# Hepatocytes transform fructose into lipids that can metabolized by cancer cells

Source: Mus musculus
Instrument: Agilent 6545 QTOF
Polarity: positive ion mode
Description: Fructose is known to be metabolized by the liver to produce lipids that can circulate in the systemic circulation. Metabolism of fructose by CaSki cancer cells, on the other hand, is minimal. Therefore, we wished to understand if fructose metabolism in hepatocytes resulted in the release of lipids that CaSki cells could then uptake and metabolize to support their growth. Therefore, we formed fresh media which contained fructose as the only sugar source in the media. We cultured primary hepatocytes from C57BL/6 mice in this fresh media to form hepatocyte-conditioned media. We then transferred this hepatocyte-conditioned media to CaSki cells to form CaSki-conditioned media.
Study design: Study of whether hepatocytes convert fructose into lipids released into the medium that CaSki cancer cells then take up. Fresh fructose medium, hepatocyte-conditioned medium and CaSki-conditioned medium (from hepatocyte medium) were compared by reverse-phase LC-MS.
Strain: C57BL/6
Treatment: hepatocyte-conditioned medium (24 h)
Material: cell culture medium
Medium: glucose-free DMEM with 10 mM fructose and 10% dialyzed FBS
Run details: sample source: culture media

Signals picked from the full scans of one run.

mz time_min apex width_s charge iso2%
202.9 18.23 2.8e2 5 - -
450.4 18.23 2.8e2 3 - -
484.4 18.26 3.4e2 7 - -
892.5 18.28 3.7e2 8 - -
716.4 18.30 3.3e2 17 - -
284.3 18.30 3.0e2 4 - -
164.9 18.31 3.6e2 26 - -
704.5 18.33 3.6e2 19 - -
286.9 18.34 4.0e2 4 - -
936.6 18.38 2.4e2 5 - -
576.5 18.39 2.8e2 8 - -
284.3 18.47 3.3e2 5 - -
304.3 18.48 3.1e2 3 - -
216.9 18.48 3.7e2 5 - -
778.7 18.50 3.4e2 8 - -
892.5 18.53 3.5e2 10 - -
748.5 18.53 2.9e2 6 - -
788.6 18.57 3.2e2 4 - -
788.6 18.60 3.3e2 6 - -
501.4 18.62 3.8e2 4 - -
716.4 18.62 3.6e2 19 - -
164.9 18.64 3.2e2 12 - -
936.6 18.64 3.0e2 6 - -
440.4 18.65 2.9e2 2 - -
374.4 18.66 3.7e2 4 - -
484.4 18.69 4.0e2 26 - -
216.9 18.70 3.7e2 9 - -
563.5 18.70 3.5e2 3 - -
892.5 18.72 2.9e2 10 - -
580.4 18.76 3.7e2 6 - -
704.5 18.77 4.1e2 26 - -
936.6 18.80 2.7e2 5 - -
821.4 18.82 3.9e2 4 - -
754.4 18.83 5.4e2 7 - -
520.5 18.83 3.2e2 4 - -
883.4 18.83 3.2e2 3 - -
1326.9 18.84 4.3e2 2 - -
723.5 18.86 5.1e2 8 - -
607.4 18.86 5.1e2 5 - -
683.5 18.86 4.7e2 6 - -
